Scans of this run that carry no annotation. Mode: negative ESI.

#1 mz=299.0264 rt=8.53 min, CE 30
126.055 <20> | 140.057 <18> | 150.989 <70> | 196.897 <19> | 201.070 <40> | 202.079 <581> | 203.086 <317> | 208.978 <19> | 243.011 <18> | 281.018 <22> | 282.995 <728> | 283.027 <19> | 283.996 <86> | 299.027 <1000>

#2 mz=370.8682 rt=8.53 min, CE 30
61.988 <8> | 196.994 <16> | 202.079 <49> | 203.086 <26> | 274.884 <7> | 280.996 <8> | 299.008 <29> | 352.863 <36> | 370.868 <1000>

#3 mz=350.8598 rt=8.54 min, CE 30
99.927 <29> | 116.929 <1000> | 117.929 <82> | 130.044 <26> | 170.085 <25> | 201.072 <92> | 202.079 <850> | 203.087 <463> | 224.768 <26> | 332.849 <71>

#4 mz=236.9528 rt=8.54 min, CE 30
100.933 <21> | 116.928 <1000> | 117.929 <57> | 176.929 <43> | 194.940 <40> | 201.071 <38> | 202.079 <455> | 202.102 <30> | 203.086 <221> | 218.912 <23>

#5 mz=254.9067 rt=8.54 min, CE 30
85.029 <39> | 125.935 <28> | 201.071 <40> | 202.079 <1000> | 203.086 <480> | 237.027 <33> | 254.907 <655>

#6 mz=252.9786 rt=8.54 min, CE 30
78.959 <56> | 156.066 <30> | 196.994 <71> | 201.071 <96> | 202.055 <59> | 202.079 <1000> | 203.086 <581> | 234.916 <163>

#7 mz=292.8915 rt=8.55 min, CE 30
202.079 <56> | 203.086 <30> | 274.881 <1000> | 275.880 <103> | 292.891 <186>

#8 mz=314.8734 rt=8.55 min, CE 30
61.988 <598> | 116.928 <279> | 153.033 <27> | 201.071 <62> | 202.079 <1000> | 202.102 <60> | 203.086 <443> | 212.892 <28> | 278.877 <32> | 314.873 <460>

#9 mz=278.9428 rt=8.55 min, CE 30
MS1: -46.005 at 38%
61.988 <73> | 201.072 <46> | 202.079 <1000> | 203.086 <523> | 232.924 <75> | 278.943 <510>

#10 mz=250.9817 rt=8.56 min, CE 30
84.991 <72> | 189.091 <32> | 196.995 <137> | 201.071 <84> | 202.079 <1000> | 203.087 <514> | 232.896 <95> | 248.148 <36>

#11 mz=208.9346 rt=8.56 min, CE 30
49.057 <27> | 84.991 <26> | 121.031 <37> | 154.948 <39> | 201.069 <38> | 202.079 <1000> | 203.086 <423>

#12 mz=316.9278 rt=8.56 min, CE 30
61.988 <59> | 116.929 <56> | 201.071 <60> | 202.079 <1000> | 202.102 <57> | 203.086 <544> | 290.899 <78> | 298.919 <80> | 316.929 <757>

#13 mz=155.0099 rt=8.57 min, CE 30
136.936 <1000> | 137.036 <997>

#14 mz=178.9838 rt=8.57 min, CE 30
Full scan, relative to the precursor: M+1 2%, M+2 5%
87.008 <63> | 101.024 <21> | 136.026 <26> | 154.948 <27> | 161.045 <70> | 178.984 <1000>

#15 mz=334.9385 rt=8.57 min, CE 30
101.114 <25> | 177.206 <23> | 201.071 <45> | 201.216 <25> | 202.055 <54> | 202.079 <972> | 203.086 <417> | 215.056 <37> | 274.882 <36> | 316.871 <115> | 316.928 <449> | 317.930 <76> | 334.939 <1000>

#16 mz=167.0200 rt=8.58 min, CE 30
41.999 <21> | 68.996 <89> | 76.970 <77> | 85.041 <22> | 94.981 <62> | 97.041 <22> | 98.025 <20> | 112.040 <27> | 122.033 <29> | 124.077 <30> | 138.953 <23> | 148.973 <1000> | 149.008 <94> | 149.973 <59> | 150.989 <36> | 167.022 <141>

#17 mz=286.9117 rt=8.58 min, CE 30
202.079 <698> | 203.087 <367> | 232.925 <1000> | 233.925 <91> | 246.962 <42>

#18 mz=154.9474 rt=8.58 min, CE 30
41.999 <9> | 76.971 <8> | 92.050 <8> | 134.973 <9> | 154.947 <1000>

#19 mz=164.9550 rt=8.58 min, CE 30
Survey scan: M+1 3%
97.971 <10> | 98.963 <191> | 121.029 <146> | 139.839 <8> | 149.010 <51> | 164.955 <1000>

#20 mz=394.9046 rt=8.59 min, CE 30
61.989 <48> | 78.959 <32> | 201.071 <80> | 202.079 <1000> | 203.087 <506> | 211.025 <28> | 274.881 <158> | 316.769 <28> | 376.842 <61> | 376.896 <544> | 377.895 <96>

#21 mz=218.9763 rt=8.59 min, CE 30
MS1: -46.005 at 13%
76.970 <39> | 125.923 <31> | 137.986 <31> | 176.930 <101> | 201.070 <42> | 202.023 <26> | 202.079 <1000> | 202.945 <34> | 203.086 <445> | 218.976 <768>

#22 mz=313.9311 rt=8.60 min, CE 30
54.919 <30> | 61.988 <948> | 70.006 <29> | 116.929 <142> | 131.005 <31> | 200.065 <33> | 201.072 <54> | 202.079 <1000> | 203.086 <429> | 232.925 <43> | 276.879 <180> | 277.878 <52> | 294.886 <43> | 302.329 <29>

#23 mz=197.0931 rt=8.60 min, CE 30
126.056 <95> | 154.947 <140> | 178.894 <24> | 178.984 <1000> | 179.984 <84>

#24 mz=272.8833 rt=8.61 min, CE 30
97.041 <22> | 116.929 <1000> | 117.929 <60> | 201.071 <56> | 202.079 <697> | 203.086 <345> | 254.873 <60> | 272.883 <220>

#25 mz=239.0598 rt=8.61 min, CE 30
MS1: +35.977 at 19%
91.022 <62> | 97.030 <28> | 116.929 <38> | 117.929 <40> | 140.073 <26> | 174.052 <24> | 176.931 <31> | 184.996 <25> | 195.114 <40> | 201.071 <67> | 202.079 <1000> | 203.086 <554> | 212.923 <32> | 223.028 <964> | 224.029 <92>

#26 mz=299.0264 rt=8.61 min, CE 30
64.038 <22> | 150.989 <68> | 201.070 <51> | 202.079 <1000> | 203.086 <501> | 241.086 <31> | 266.963 <33> | 282.995 <797> | 283.996 <128> | 299.026 <984>

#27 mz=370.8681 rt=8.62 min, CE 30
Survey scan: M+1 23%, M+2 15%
61.988 <46> | 78.959 <5> | 171.139 <8> | 196.994 <12> | 197.093 <11> | 201.071 <12> | 202.079 <135> | 203.086 <68> | 226.181 <9> | 274.882 <7> | 299.006 <31> | 350.307 <9> | 352.827 <22> | 352.874 <20> | 368.317 <7> | 370.869 <1000>

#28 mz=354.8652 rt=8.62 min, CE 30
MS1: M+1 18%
61.988 <138> | 201.072 <74> | 202.079 <1000> | 203.086 <471> | 256.962 <25> | 315.178 <23> | 336.856 <51> | 350.682 <20> | 354.865 <205>

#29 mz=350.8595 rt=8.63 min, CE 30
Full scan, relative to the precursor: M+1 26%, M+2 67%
81.054 <20> | 90.102 <23> | 116.929 <381> | 117.929 <25> | 201.072 <26> | 202.059 <22> | 202.079 <1000> | 203.086 <499> | 332.851 <50>

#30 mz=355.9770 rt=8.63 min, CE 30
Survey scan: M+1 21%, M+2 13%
61.988 <358> | 195.092 <23> | 201.071 <70> | 202.079 <1000> | 203.086 <483> | 256.962 <30> | 336.857 <33> | 338.848 <35> | 338.909 <190>

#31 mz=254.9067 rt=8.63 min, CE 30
85.029 <39> | 113.061 <36> | 154.948 <29> | 201.070 <90> | 202.079 <1000> | 203.086 <495> | 237.025 <27> | 254.906 <470>

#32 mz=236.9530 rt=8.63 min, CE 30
116.929 <907> | 117.929 <62> | 152.951 <25> | 162.916 <28> | 172.957 <25> | 176.930 <67> | 194.939 <74> | 201.071 <63> | 202.079 <1000> | 203.086 <484> | 218.916 <28>

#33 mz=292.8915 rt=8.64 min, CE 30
202.079 <75> | 203.086 <37> | 221.155 <25> | 236.105 <23> | 274.881 <1000> | 275.880 <106> | 292.892 <172>

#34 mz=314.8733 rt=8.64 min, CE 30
61.988 <605> | 68.902 <25> | 116.929 <163> | 194.906 <24> | 201.071 <29> | 202.079 <1000> | 202.102 <49> | 203.086 <525> | 232.927 <25> | 283.728 <21> | 314.874 <307>

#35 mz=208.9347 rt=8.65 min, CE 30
201.070 <70> | 202.079 <1000> | 202.977 <39> | 203.086 <467>

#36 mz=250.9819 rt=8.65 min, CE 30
66.052 <29> | 84.991 <38> | 196.995 <52> | 201.071 <45> | 202.079 <1000> | 203.086 <517> | 232.896 <117>

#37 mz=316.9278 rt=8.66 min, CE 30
61.989 <71> | 63.036 <29> | 116.929 <29> | 166.029 <26> | 197.226 <29> | 201.070 <46> | 202.079 <1000> | 203.060 <39> | 203.086 <482> | 272.889 <56> | 290.900 <85> | 298.919 <26> | 316.929 <357>

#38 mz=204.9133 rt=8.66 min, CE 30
56.996 <185> | 146.119 <28> | 176.073 <43> | 201.070 <40> | 202.079 <1000> | 202.102 <59> | 203.086 <515> | 204.914 <152>

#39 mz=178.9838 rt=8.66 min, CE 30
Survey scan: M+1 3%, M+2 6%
56.996 <61> | 66.010 <27> | 73.076 <27> | 87.009 <77> | 117.020 <26> | 122.968 <54> | 140.978 <47> | 161.046 <67> | 178.984 <1000>

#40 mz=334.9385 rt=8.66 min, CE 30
197.045 <38> | 201.072 <47> | 202.079 <1000> | 202.102 <53> | 203.086 <411> | 215.056 <52> | 294.902 <24> | 316.870 <97> | 316.928 <234> | 334.940 <490>

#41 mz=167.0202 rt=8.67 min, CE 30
41.999 <35> | 68.996 <140> | 76.970 <114> | 85.041 <35> | 94.981 <76> | 97.041 <29> | 98.025 <26> | 112.041 <42> | 122.033 <47> | 124.041 <23> | 124.077 <38> | 148.973 <1000> | 149.009 <139> | 149.973 <62> | 150.011 <24> | 150.990 <48> | 167.022 <212>

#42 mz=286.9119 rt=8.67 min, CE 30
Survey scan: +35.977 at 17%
102.089 <27> | 197.980 <37> | 201.071 <61> | 202.079 <1000> | 203.086 <482> | 232.925 <648> | 233.923 <59> | 246.962 <69> | 253.172 <33> | 267.011 <49>

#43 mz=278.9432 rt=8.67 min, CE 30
61.988 <57> | 202.055 <54> | 202.079 <1000> | 203.086 <510> | 232.923 <37> | 278.943 <407>

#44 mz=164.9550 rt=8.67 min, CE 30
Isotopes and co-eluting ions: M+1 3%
73.894 <11> | 87.030 <10> | 97.969 <14> | 98.963 <205> | 121.030 <263> | 149.010 <54> | 164.955 <1000>

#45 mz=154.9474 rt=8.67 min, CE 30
41.999 <13> | 113.061 <12> | 126.057 <7> | 132.008 <6> | 133.072 <6> | 134.973 <22> | 150.848 <6> | 154.947 <1000>

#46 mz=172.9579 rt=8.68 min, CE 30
154.947 <1000> | 155.947 <212> | 156.944 <87> | 172.958 <92>

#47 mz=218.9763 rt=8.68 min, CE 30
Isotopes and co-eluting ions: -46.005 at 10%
115.972 <28> | 176.929 <75> | 201.070 <41> | 202.079 <1000> | 203.086 <553> | 218.976 <680>

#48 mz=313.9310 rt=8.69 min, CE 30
61.988 <989> | 99.939 <31> | 116.929 <80> | 172.176 <33> | 201.070 <46> | 202.079 <1000> | 203.086 <546> | 232.926 <43> | 276.880 <63> | 277.879 <38>

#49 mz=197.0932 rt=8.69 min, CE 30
126.056 <129> | 154.947 <149> | 178.984 <1000> | 179.984 <95>

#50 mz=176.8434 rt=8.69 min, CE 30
78.959 <177> | 94.127 <129> | 94.981 <181> | 128.997 <178> | 139.815 <133> | 157.003 <209> | 158.943 <158> | 176.843 <1000>

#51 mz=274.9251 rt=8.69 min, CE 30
57.918 <28> | 72.052 <32> | 80.965 <62> | 116.929 <137> | 117.929 <70> | 118.926 <45> | 166.062 <98> | 181.118 <30> | 201.072 <57> | 202.055 <26> | 202.079 <1000> | 203.086 <432> | 218.977 <47> | 219.212 <26> | 232.897 <44> | 232.924 <48>

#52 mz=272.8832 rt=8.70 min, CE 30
110.037 <37> | 116.929 <1000> | 117.929 <62> | 201.071 <42> | 202.079 <855> | 202.979 <30> | 203.086 <369> | 254.873 <68> | 272.883 <185>

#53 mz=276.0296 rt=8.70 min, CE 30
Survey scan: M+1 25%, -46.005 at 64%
80.965 <45> | 97.925 <24> | 166.062 <266> | 194.057 <61> | 201.071 <51> | 202.079 <1000> | 203.086 <424> | 232.925 <71>

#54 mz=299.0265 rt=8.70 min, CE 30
55.894 <29> | 71.935 <25> | 130.058 <26> | 150.990 <59> | 201.070 <42> | 202.055 <54> | 202.079 <932> | 203.086 <444> | 208.977 <35> | 241.087 <39> | 243.014 <33> | 248.819 <24> | 281.015 <30> | 282.956 <54> | 282.995 <812> | 283.033 <52> | 283.994 <118> | 299.027 <1000>

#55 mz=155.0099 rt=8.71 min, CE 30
136.938 <1000>

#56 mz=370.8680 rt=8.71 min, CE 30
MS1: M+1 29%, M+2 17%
61.989 <67> | 67.948 <25> | 201.074 <43> | 202.055 <53> | 202.079 <1000> | 203.086 <459> | 240.806 <23> | 279.988 <28> | 346.332 <23> | 370.869 <440>

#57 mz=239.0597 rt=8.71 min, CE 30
74.875 <25> | 91.022 <62> | 97.030 <31> | 116.929 <56> | 141.069 <26> | 195.116 <34> | 201.071 <42> | 202.079 <1000> | 203.086 <490> | 212.922 <43> | 223.005 <20> | 223.028 <986> | 224.030 <112>

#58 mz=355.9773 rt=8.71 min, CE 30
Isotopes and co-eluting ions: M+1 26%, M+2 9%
61.988 <480> | 201.070 <45> | 202.079 <1000> | 203.086 <463> | 248.184 <28> | 256.962 <35> | 338.860 <48> | 338.907 <217> | 348.047 <29>

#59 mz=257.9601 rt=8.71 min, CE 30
61.988 <43> | 105.947 <31> | 172.958 <34> | 201.071 <50> | 202.055 <69> | 202.079 <1000> | 203.086 <490> | 214.914 <153> | 215.913 <34> | 218.976 <43> | 238.950 <402> | 239.951 <110> | 240.948 <29> | 257.962 <351>

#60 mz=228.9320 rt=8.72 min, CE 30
188.939 <287> | 200.046 <27> | 201.070 <50> | 202.079 <1000> | 203.086 <453> | 206.950 <223>

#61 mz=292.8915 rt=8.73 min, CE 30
96.960 <22> | 202.079 <57> | 203.086 <31> | 221.155 <38> | 236.105 <41> | 274.881 <1000> | 275.880 <112> | 292.893 <155>

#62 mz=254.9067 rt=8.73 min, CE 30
85.029 <55> | 202.079 <1000> | 203.086 <512> | 254.906 <468>

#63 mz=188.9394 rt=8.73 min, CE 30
56.996 <944> | 181.924 <639> | 188.942 <1000>

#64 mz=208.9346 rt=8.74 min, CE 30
47.928 <25> | 70.945 <27> | 165.029 <39> | 201.072 <53> | 202.079 <1000> | 202.102 <50> | 203.086 <424>

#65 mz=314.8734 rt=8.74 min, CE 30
61.988 <620> | 116.928 <140> | 201.072 <38> | 202.079 <1000> | 203.086 <513> | 278.879 <25> | 314.874 <274>

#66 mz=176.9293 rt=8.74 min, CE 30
48.990 <134> | 78.959 <116> | 94.980 <280> | 128.996 <200> | 157.002 <219> | 157.944 <137> | 176.929 <1000>

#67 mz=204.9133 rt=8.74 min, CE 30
56.996 <139> | 59.914 <26> | 176.072 <40> | 201.070 <52> | 202.058 <25> | 202.079 <1000> | 203.086 <470> | 204.913 <197>

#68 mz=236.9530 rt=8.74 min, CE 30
61.989 <25> | 104.883 <26> | 116.929 <703> | 117.929 <31> | 119.017 <29> | 172.959 <29> | 176.929 <86> | 194.940 <61> | 201.072 <39> | 202.079 <1000> | 203.086 <476> | 218.915 <32>

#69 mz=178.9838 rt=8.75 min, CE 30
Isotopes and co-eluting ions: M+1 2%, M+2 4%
41.999 <38> | 56.996 <118> | 87.009 <102> | 99.009 <39> | 161.045 <92> | 178.984 <1000>

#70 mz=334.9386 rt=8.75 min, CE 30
201.071 <34> | 202.079 <1000> | 203.086 <529> | 316.868 <55> | 316.927 <120> | 317.932 <31>

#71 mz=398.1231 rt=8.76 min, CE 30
61.988 <526> | 127.077 <24> | 201.071 <59> | 202.079 <1000> | 203.086 <469> | 372.849 <54>

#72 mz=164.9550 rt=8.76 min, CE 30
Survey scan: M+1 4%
98.963 <184> | 121.030 <350> | 122.033 <10> | 134.024 <9> | 149.010 <50> | 164.955 <1000>

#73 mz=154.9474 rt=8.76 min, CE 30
41.999 <14> | 55.914 <7> | 84.009 <7> | 92.051 <8> | 118.841 <8> | 134.973 <17> | 154.947 <1000>

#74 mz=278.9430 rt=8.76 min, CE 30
61.988 <63> | 151.052 <36> | 201.074 <32> | 202.079 <1000> | 203.086 <476> | 235.929 <25> | 278.943 <332>

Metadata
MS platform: Thermo Orbitrap Exploris 120
Preparation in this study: Cells scraped in cold 80% methanol, sonicated, dried under nitrogen, reconstituted; HILIC (BEH Amide) negative-mode Orbitrap Exploris 120, m/z 70-1050, MS2 HCD; pooled QC injected every 10 runs.
Study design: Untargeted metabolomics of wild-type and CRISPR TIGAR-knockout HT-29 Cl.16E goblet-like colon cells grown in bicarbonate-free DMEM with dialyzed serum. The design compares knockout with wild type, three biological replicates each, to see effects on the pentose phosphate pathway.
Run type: pooled QC
Sample: chromatography: HILIC; ACQUITY UPLC BEH Amide (150 x 2.1 mm, 1.7 μm); material: Tumor cells
Title: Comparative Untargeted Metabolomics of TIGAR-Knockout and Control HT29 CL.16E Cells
